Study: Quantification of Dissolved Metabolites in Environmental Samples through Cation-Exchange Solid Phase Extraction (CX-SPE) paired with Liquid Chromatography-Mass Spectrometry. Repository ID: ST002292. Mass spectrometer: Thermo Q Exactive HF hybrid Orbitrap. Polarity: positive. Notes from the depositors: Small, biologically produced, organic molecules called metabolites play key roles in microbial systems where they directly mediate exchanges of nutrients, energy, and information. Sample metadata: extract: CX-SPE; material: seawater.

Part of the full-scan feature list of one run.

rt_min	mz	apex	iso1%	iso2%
1.65	199.181	1.2e6	12	-
1.65	228.196	3.4e5	14	-
1.65	105.045	1.3e5	-	-
1.65	225.196	9.9e4	-	-
1.67	207.159	3.2e5	11	-
1.67	217.107	1.8e5	-	-
1.67	224.186	1.2e5	-	-
1.67	257.234	1.1e5	-	-
1.70	144.138	2.6e5	-	-
1.71	163.133	6.5e6	9	-
1.71	180.159	1.1e6	10	-
1.71	107.071	9.2e5	5	4
1.71	89.060	4.1e5	-	-
1.71	251.185	3.0e5	16	-
1.71	149.060	1.7e5	-	-
1.71	142.123	1.5e5	-	-
1.71	185.115	9.8e4	-	-
1.71	101.097	9.0e4	-	-
1.73	130.086	2.0e5	-	-
1.73	230.175	1.7e5	-	-
1.73	208.191	1.4e5	-	-
1.73	222.149	1.2e5	-	-
1.76	171.149	6.8e6	9	-
1.76	229.203	3.9e5	14	-
1.76	226.180	3.1e5	13	-
1.76	244.191	2.1e5	-	-
1.76	130.123	1.7e5	-	-
1.76	302.244	1.1e5	-	-
1.76	213.160	9.8e4	-	-
1.76	91.055	9.2e4	-	-
1.78	196.170	6.9e6	12	1
1.78	254.223	5.1e5	18	-
1.78	198.185	3.0e5	13	-
1.78	73.065	2.0e5	-	-
1.78	149.117	1.8e5	-	-
1.78	183.102	1.1e5	-	-
1.79	150.091	1.1e5	-	-
1.79	179.128	1.1e5	-	-
1.81	194.154	7.0e5	15	-
1.81	179.064	3.7e5	11	-
1.81	172.133	1.9e5	-	-
1.81	109.102	1.0e5	-	-
1.82	184.170	2.1e7	12	1
1.82	242.223	1.7e5	-	-
1.82	122.097	1.6e5	-	-
1.82	432.281	1.4e5	-	-
1.84	193.144	4.4e5	-	-
1.84	187.075	1.8e5	-	-
1.84	238.201	1.4e5	-	-
1.84	136.076	1.4e5	-	-
1.86	208.133	2.2e5	16	-
1.86	182.154	1.9e5	-	-
1.86	215.053	1.5e5	-	-
1.86	139.075	1.3e5	-	-
1.86	210.170	1.2e5	-	-
1.86	156.138	1.2e5	-	-
1.86	216.159	1.1e5	-	-
1.87	135.102	4.9e5	-	-
1.87	158.096	1.1e5	-	-
1.89	388.254	2.7e5	20	-
1.89	165.113	2.7e5	-	-
1.89	159.113	1.6e5	-	-
1.90	344.228	4.5e5	17	-
1.90	187.079	9.9e4	-	-
1.92	173.060	1.2e6	13	-
1.92	157.134	9.5e4	-	-
1.93	162.091	1.2e5	-	-
1.95	166.086	1.1e6	10	-
1.95	354.099	3.2e5	7	-
1.95	188.107	1.3e5	-	-
1.97	300.202	5.3e5	15	-
1.97	283.175	2.6e5	-	-
1.97	152.107	1.4e5	-	-
1.97	213.094	1.3e5	-	-
1.97	168.138	1.0e5	-	-
1.98	184.133	1.3e5	-	-
2.00	428.276	2.5e5	24	-
2.00	441.271	2.0e5	-	-
2.00	456.073	1.3e5	22	-
2.00	148.076	9.2e4	-	-
2.00	167.107	9.0e4	-	-
2.01	317.128	1.2e6	13	-
2.01	244.986	2.9e5	-	-
2.01	286.012	1.3e5	-	-
2.03	285.181	9.3e4	-	-
2.04	239.149	8.6e5	10	-
2.04	256.176	2.9e5	13	-
2.04	194.118	2.5e5	-	-
2.04	257.152	1.2e5	-	-
2.06	453.344	1.1e5	-	-
2.07	100.076	1.1e6	5	-
2.07	140.107	6.6e5	9	-
2.07	117.103	4.3e5	6	-
2.12	126.092	1.8e5	-	-
2.12	198.149	1.2e5	-	-
2.14	114.092	6.0e6	7	-
2.14	195.123	1.6e6	8	-
2.14	194.064	1.9e5	10	-
2.14	212.149	1.8e5	-	-
2.14	230.970	1.5e5	-	-
2.14	240.181	1.1e5	-	-
2.14	112.076	1.0e5	-	-
2.14	442.058	9.8e4	-	-
2.15	303.112	3.8e5	12	-
2.15	145.076	9.9e4	-	-
2.17	138.091	4.9e5	11	-
2.17	165.102	9.3e4	-	-
2.18	128.107	1.2e5	-	-
2.20	160.076	2.6e5	-	-
2.23	227.175	1.1e6	13	-
2.23	285.229	4.5e5	13	-
2.23	239.139	2.9e5	9	-
2.23	137.071	1.5e5	-	-
2.25	211.144	5.2e5	-	-
2.25	140.034	4.6e5	-	-
2.25	110.060	4.3e5	-	-
2.25	124.076	3.3e5	-	-
2.25	421.093	2.7e5	28	-
2.25	180.102	2.6e5	-	-
2.25	158.118	1.8e5	-	-
2.25	122.024	1.5e5	-	-
2.25	168.102	1.2e5	-	-
2.25	139.087	1.1e5	-	-
2.25	103.087	1.1e5	-	-
2.25	154.086	1.0e5	-	-
2.25	146.060	9.7e4	-	-
2.25	187.144	9.7e4	-	-
2.26	151.097	1.5e6	6	3
2.26	166.086	1.1e6	9	-
2.26	152.071	7.5e5	-	-
2.26	174.055	6.9e5	10	-
2.26	168.123	5.2e5	-	-
2.26	197.129	3.2e5	-	-
2.26	228.123	3.1e5	-	-
2.26	199.108	2.7e5	-	-
2.26	196.154	2.3e5	-	-
2.26	135.097	1.9e5	17	-
2.26	132.102	1.8e5	-	-
2.26	89.060	1.6e5	-	-
2.26	174.113	1.6e5	-	-
2.26	217.107	1.6e5	-	-
2.26	156.102	1.4e5	-	-
2.26	88.040	1.4e5	-	-
2.26	183.113	1.1e5	-	-
2.26	98.061	9.9e4	-	-
2.26	172.097	9.1e4	-	-
2.26	142.086	9.1e4	-	-
2.28	124.087	2.5e6	7	2
2.28	125.082	8.6e5	4	-
2.28	138.055	2.5e5	-	-
2.28	144.102	2.1e5	-	-
2.28	187.108	1.8e5	-	-
2.29	170.118	2.4e5	-	-
2.29	188.128	1.8e5	-	-
2.29	380.174	1.3e5	-	-
2.29	257.152	1.1e5	-	-
2.29	246.181	1.1e5	-	-
2.29	422.185	1.0e5	-	-
2.29	336.147	9.3e4	-	-
2.29	253.128	9.1e4	-	-
2.31	104.071	5.6e5	6	-
2.31	250.051	3.8e5	-	-
2.31	127.073	1.3e5	-	-
2.31	656.253	1.0e5	34	-
2.32	95.061	3.2e6	6	-
2.32	339.621	1.0e5	-	-
2.39	60.058	2.6e5	-	-
2.45	445.165	8.4e5	18	-
2.45	172.076	4.1e5	14	-
2.45	340.083	2.2e5	-	-
2.45	382.130	2.2e5	-	-
2.45	225.207	1.7e5	-	-
2.45	178.123	1.5e5	-	-
2.47	420.121	1.1e5	-	-
2.47	212.033	1.1e5	-	-
2.51	105.045	1.1e5	-	-
2.55	96.045	3.5e5	8	-
2.61	102.092	2.3e5	-	-
2.62	89.072	1.5e5	-	-
2.64	309.041	2.3e6	-	-
2.67	83.061	1.7e6	-	-
2.69	128.954	1.7e5	-	-
2.70	367.094	1.1e7	6	-
2.70	310.045	9.3e4	-	-
2.72	105.045	1.2e5	-	-
2.78	116.107	1.3e5	-	-
2.83	272.970	2.0e5	-	-
2.89	144.982	2.0e6	4	43
2.89	411.989	9.0e5	8	47
2.89	429.016	8.3e5	7	44
2.89	162.009	5.0e5	5	44
2.89	353.936	4.0e5	-	-
2.89	456.027	3.9e5	7	46
2.89	233.915	3.2e5	-	-
2.89	235.913	3.0e5	-	-
2.89	250.941	2.3e5	-	-
2.89	252.940	2.3e5	-	-
2.89	370.963	2.0e5	-	-
2.89	185.945	1.2e5	-	-
2.89	105.045	1.2e5	-	-
